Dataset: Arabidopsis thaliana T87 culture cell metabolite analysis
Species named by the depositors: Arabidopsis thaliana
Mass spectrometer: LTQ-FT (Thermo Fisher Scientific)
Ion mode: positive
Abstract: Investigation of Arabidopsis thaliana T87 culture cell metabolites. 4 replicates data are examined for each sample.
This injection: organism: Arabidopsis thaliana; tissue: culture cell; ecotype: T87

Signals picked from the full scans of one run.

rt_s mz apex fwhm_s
2481 1377.789 1.6e4 9
2481 451.587 1.2e4 10
2481 696.328 1.1e4 9
2482 458.575 1.7e4 9
2482 456.928 1.4e4 9
2482 233.121 1.3e4 15
2483 1145.647 4.2e4 11
2483 1191.692 3.6e4 10
2483 1001.480 3.6e4 8
2483 694.429 2.5e4 15
2483 694.461 1.9e4 13
2483 592.821 1.8e4 8
2483 688.378 1.7e4 14
2483 451.593 1.7e4 6
2483 694.333 1.4e4 15
2484 677.875 3.8e4 8
2484 685.398 3.1e4 11
2484 257.661 2.0e4 11
2484 1353.844 1.7e4 9
2484 233.119 1.4e4 16
2484 736.414 1.2e4 8
2484 688.353 1.1e4 13
2485 1286.164 2.9e4 6
2485 1382.214 2.9e4 7
2485 354.272 2.8e4 15
2485 677.403 2.6e4 6
2485 231.470 2.3e4 11
2485 677.888 1.8e4 8
2485 694.354 1.2e4 11
2485 699.384 1.1e4 14
2486 1277.679 3.5e4 7
2486 939.491 3.3e4 7
2486 697.352 3.2e4 16
2486 497.312 2.9e4 12
2486 325.238 2.8e4 8
2486 350.182 2.7e4 6
2486 225.794 2.6e4 14
2486 231.468 2.3e4 16
2486 687.876 1.9e4 13
2486 677.345 1.6e4 12
2486 685.876 1.5e4 14
2486 487.281 1.3e4 9
2487 700.340 3.3e4 17
2487 325.237 3.2e4 10
2487 990.602 3.0e4 9
2487 504.307 2.3e4 14
2487 1376.786 1.8e4 4
2487 1185.582 1.8e4 15
2487 590.343 1.8e4 5
2487 469.271 1.5e4 11
2487 350.176 1.3e4 15
2487 694.235 9.8e3 14
2487 694.368 9.2e3 7
2487 329.682 8.4e3 7
2489 249.206 4.3e4 4
2489 266.232 2.5e4 9
2489 601.307 1.6e4 5
2489 223.466 1.0e4 7
2490 515.311 1.2e4 5
2491 510.276 2.1e4 8
2491 730.288 1.5e4 7
2491 350.184 5.1e3 6
2492 895.447 1.6e4 7
2492 358.165 9.8e3 5
2493 271.185 1.1e4 26
2493 432.231 6.6e3 10
2493 670.402 6.5e3 5
2494 294.264 1.5e4 31
2494 445.234 1.1e4 11
2495 391.284 7.3e3 9
2495 404.200 5.2e3 8
2496 715.332 5.6e3 6
2497 404.207 3.3e4 11
2497 795.337 2.8e4 8
2497 811.310 1.7e4 8
2497 425.137 1.5e4 10
2498 409.156 1.2e4 10
2498 204.581 3.6e3 7
2499 409.167 5.6e3 9
2500 249.206 3.3e4 18
2500 387.181 1.2e4 10
2501 272.191 6.5e3 11
2501 204.582 2.9e3 10
2503 682.401 6.4e3 9
2505 207.159 6.0e3 15
2505 224.185 5.9e3 17
2506 229.141 4.8e3 17
2507 476.278 7.0e3 10
2509 928.355 4.1e4 11
2509 464.681 1.3e4 11
2509 267.236 4.3e3 15
2510 391.285 6.3e3 19
2510 250.210 4.9e3 11
2512 643.589 5.6e3 16
2513 266.232 3.1e4 50
2516 712.500 3.1e3 8
2519 325.236 9.7e3 8
2519 688.500 7.2e3 26
2519 252.157 5.6e3 11
2520 272.191 6.8e3 15
2520 243.644 5.0e3 8
2521 252.158 8.2e3 8
2521 973.573 6.3e3 7
2522 469.280 1.0e4 7
2522 525.247 1.0e4 8
2522 254.636 8.0e3 9
2522 506.265 7.2e3 5
2523 325.237 2.6e4 12
2523 504.307 2.5e4 9
2523 509.262 1.9e4 10
2523 487.281 1.0e4 9
2523 995.516 8.7e3 8
2524 252.159 9.7e3 8
2524 254.634 5.2e3 8
2525 990.600 2.5e4 9
2525 497.778 5.4e3 8
2525 252.160 6.2e3 7
2526 391.285 8.0e3 60
2526 254.637 6.8e3 11
2526 326.241 5.5e3 10
2526 487.298 5.4e3 8
2527 571.243 6.2e3 14
2527 229.141 6.2e3 11
2527 207.159 5.6e3 17
2529 654.379 1.5e4 11
2529 224.186 7.1e3 20
2529 670.415 3.6e3 13
2530 335.201 6.4e3 7
2531 491.322 8.0e3 9
2531 294.261 4.4e3 10
2532 699.356 5.7e3 9
2533 653.375 3.7e4 10
2533 653.357 4.9e3 6
2536 249.207 1.5e4 3
2536 294.264 1.2e4 20
2536 229.141 5.7e3 32
2536 207.159 5.4e3 9
2537 272.191 9.0e3 31
2537 267.236 5.4e3 25
2538 702.508 1.0e4 47
2538 577.278 3.7e3 4
2540 266.232 2.8e4 14
2540 708.491 4.1e3 10
2542 707.463 7.4e3 39
2546 685.462 1.9e3 8
2547 512.273 7.5e3 16
2548 476.277 6.4e3 10
2549 207.159 4.7e3 15
2550 708.491 4.7e3 23
2552 456.684 4.2e3 6
2553 728.524 7.0e3 36
2553 294.264 1.3e4 38
2553 576.411 4.1e3 8
2554 709.479 7.0e3 14
2555 664.464 3.8e3 18
2555 620.438 3.5e3 8
2556 271.188 4.0e4 32
2560 295.267 3.5e3 9
2560 207.160 3.0e3 15
2562 294.265 9.2e3 3
2562 733.479 4.5e3 7
2565 643.589 6.2e3 13
2566 687.497 1.6e4 84
2566 704.524 9.1e3 47
2566 620.438 4.4e3 9
2566 267.237 3.1e3 9
2567 427.249 4.6e3 9
2567 224.185 4.6e3 9
2568 223.467 4.4e3 7
2569 272.191 6.4e3 13
2569 229.141 5.2e3 14
2572 249.206 2.8e4 14
2572 709.480 5.7e3 15
2573 271.188 3.2e4 8
2574 224.185 5.6e3 6
2575 703.510 7.1e3 8
2576 232.137 1.2e4 16
2576 223.468 1.0e4 5
2576 764.347 9.5e3 5
2578 340.196 3.5e4 7
2578 699.425 1.9e4 13
2578 232.141 1.7e4 4
2578 226.461 1.4e4 8
2578 355.279 8.4e3 5
2579 348.205 3.9e4 14
2579 339.691 3.8e4 11
2579 717.347 3.8e4 14
2579 706.853 3.0e4 6
2579 232.138 2.3e4 10
2579 233.790 1.6e4 8
2579 517.327 1.5e4 12
2579 233.789 1.1e4 15
2579 711.495 9.9e3 6
2579 1377.669 9.0e3 5
2579 686.484 8.3e3 20
2580 680.406 3.5e4 14
2580 350.683 2.8e4 16
2580 518.341 2.6e4 13
2580 330.690 2.6e4 11
2580 663.386 2.6e4 13
2580 266.233 2.1e4 9
2580 355.279 1.9e4 11
2580 350.681 1.9e4 16
2580 226.462 1.9e4 14
2580 226.464 1.8e4 12
2580 689.866 1.6e4 12
2580 690.883 1.6e4 11
2580 359.173 1.6e4 7
2580 499.317 1.4e4 9
2580 458.264 1.3e4 12
2580 233.792 1.1e4 16
2580 330.685 1.1e4 9
2580 1038.015 7.9e3 6
2581 1046.044 4.0e4 8
2581 1374.859 3.6e4 11
2581 1384.737 3.0e4 7
2581 1379.813 3.0e4 10
2581 1046.544 2.3e4 13
2581 232.140 2.1e4 10
2581 689.892 2.1e4 12
2581 226.466 1.9e4 9
2581 1395.734 1.8e4 8
2581 458.277 1.2e4 11
2581 233.794 1.1e4 9
2582 678.888 3.4e4 10
2582 661.393 2.2e4 9
2582 678.877 1.5e4 5
2582 458.269 1.2e4 9
2582 696.490 7.6e3 15
2583 1039.061 3.1e4 6
2583 702.356 3.0e4 16
2583 841.443 3.0e4 10
2583 226.466 2.2e4 10
2583 356.288 2.1e4 13
2583 1386.243 1.9e4 9
2583 687.389 1.8e4 8
2583 823.433 1.6e4 6
2583 690.368 1.5e4 9
2583 698.344 1.4e4 16
2583 330.688 1.3e4 16
2583 698.403 1.2e4 15
2583 687.882 9.4e3 14
2583 696.450 9.1e3 9
2583 696.369 8.9e3 13
2584 348.203 3.6e4 11
2584 232.139 2.8e4 11
2584 687.413 2.6e4 10
2584 706.350 2.4e4 16
2584 340.200 1.8e4 12
2584 724.448 1.7e4 10
2584 679.343 1.2e4 13
2584 689.858 9.9e3 11
2584 696.459 7.8e3 15
2584 1037.511 7.5e3 11
2585 732.303 2.3e4 17
2585 459.917 1.5e4 9
2585 690.393 1.3e4 14
2585 681.378 1.2e4 15
2586 1045.543 2.9e4 11
2586 1385.739 2.0e4 12
2586 459.929 1.2e4 6
2586 330.693 1.1e4 11
2586 679.441 1.0e4 12
2586 679.463 8.3e3 8
2587 699.368 2.5e4 12
2587 348.214 2.1e4 8
2587 704.381 1.5e4 8
2587 679.451 7.0e3 12
2587 763.344 1.9e4 11
2587 359.172 1.7e4 7
2587 351.191 1.2e4 16
2588 718.351 1.3e4 6
2589 348.711 1.9e4 7
2591 518.325 3.5e4 13
2591 294.263 1.2e4 5
2594 271.188 3.5e4 19
2594 294.263 1.1e4 14
2594 207.159 4.8e3 6
2595 229.141 6.5e3 8
2596 267.235 4.8e3 14
2596 266.237 3.2e3 9
2597 707.464 9.8e3 35
2598 249.206 3.0e4 16
2600 437.194 1.4e4 10
2601 229.142 2.5e3 8
2603 252.217 2.6e3 6
2603 250.209 6.4e3 13
2605 643.588 6.9e3 11
2605 207.159 5.9e3 10
2605 666.603 4.1e3 7
2606 223.469 4.0e3 15
2608 713.513 6.2e3 10
2609 391.284 7.2e3 13
2609 464.675 4.6e3 10
2610 294.264 1.1e4 19
2610 224.185 4.3e3 5
2611 207.159 5.1e3 8
2613 464.681 1.0e4 13
2613 272.191 7.6e3 11
2614 928.355 4.3e4 13
2614 705.527 5.0e3 26
2614 712.500 4.3e3 33
2614 620.438 4.3e3 15
2615 464.175 3.2e3 9
2615 929.325 2.9e3 11
2616 271.188 3.3e4 6
2616 464.178 3.9e3 13
2617 266.232 3.1e4 51
2617 703.511 6.1e3 22
2618 465.183 6.0e3 10
2618 391.285 5.5e3 17
2619 928.320 5.3e3 12
2620 224.185 5.9e3 9
2620 684.417 4.6e3 9
2621 267.235 5.1e3 15
2623 518.333 3.4e3 6
2624 271.188 3.9e4 144
2624 294.264 9.7e3 12
2624 666.604 4.5e3 12
2625 512.274 5.5e3 22
2626 709.479 7.8e3 23
2626 708.491 3.9e3 29
2627 272.191 6.4e3 16
2627 689.373 3.8e3 8
2628 249.206 2.6e4 7
2628 620.439 5.7e3 11
2630 576.412 4.8e3 7
2630 229.141 4.7e3 14
2630 687.477 3.1e3 12
2631 233.789 6.1e3 13
2632 763.344 2.1e4 15
2632 499.327 7.9e3 10
2632 226.461 4.2e3 16
2633 704.381 1.1e4 8
2633 689.861 9.2e3 12
2633 226.463 7.3e3 12
2633 701.428 3.9e3 13
2634 518.325 3.3e4 15
2634 232.137 9.7e3 11
2634 517.345 9.0e3 15
2634 226.464 9.0e3 11
2635 339.695 4.1e4 11
2635 661.381 4.0e4 11
2635 717.347 3.2e4 10
2635 348.205 3.1e4 12
2635 348.212 3.0e4 11
2635 1382.770 2.8e4 11
2635 702.356 2.7e4 14
2635 348.204 2.6e4 11
2635 1038.558 2.5e4 6
2635 1037.556 2.0e4 10
2635 687.401 1.8e4 8
2635 706.351 1.7e4 8
2635 232.138 1.7e4 9
2635 232.142 1.7e4 6
2635 339.693 1.6e4 15
2635 232.139 1.6e4 10
2635 348.706 1.1e4 9
2635 233.791 1.0e4 15
2635 517.327 1.0e4 12
2635 226.466 9.7e3 12
2635 689.891 9.7e3 7
2635 701.399 9.4e3 13
2635 356.288 9.4e3 10
2635 351.191 8.3e3 8
2635 340.192 7.8e3 6
2635 679.417 6.7e3 12
2635 351.182 5.9e3 15
2635 701.303 4.5e3 15
2636 724.449 1.1e4 7
2636 687.413 8.7e3 7
2636 701.336 5.4e3 8
2637 689.879 2.1e4 9
2637 732.303 1.5e4 15
2637 678.888 1.3e4 6
2637 1377.756 1.2e4 7
2637 1046.044 1.2e4 6
2637 678.899 7.5e3 7
2637 696.378 6.6e3 8
2637 258.669 6.5e3 12
2637 696.470 5.4e3 10
2638 1038.057 3.4e4 9
2638 348.711 2.6e4 10
2638 350.683 2.4e4 14
2638 350.690 2.2e4 14
2638 662.384 2.1e4 9
2638 350.681 1.6e4 13
2638 340.198 1.5e4 11
2638 233.794 1.1e4 13
2638 687.388 8.2e3 7
2638 696.450 8.1e3 12
2638 340.199 7.8e3 11
2638 698.403 7.4e3 10
2638 1380.904 7.4e3 6
2638 355.279 7.0e3 14
2638 696.352 5.0e3 8
2638 696.494 4.6e3 17
2639 355.285 3.6e4 12
2639 1377.814 2.6e4 9
2639 266.233 2.2e4 5
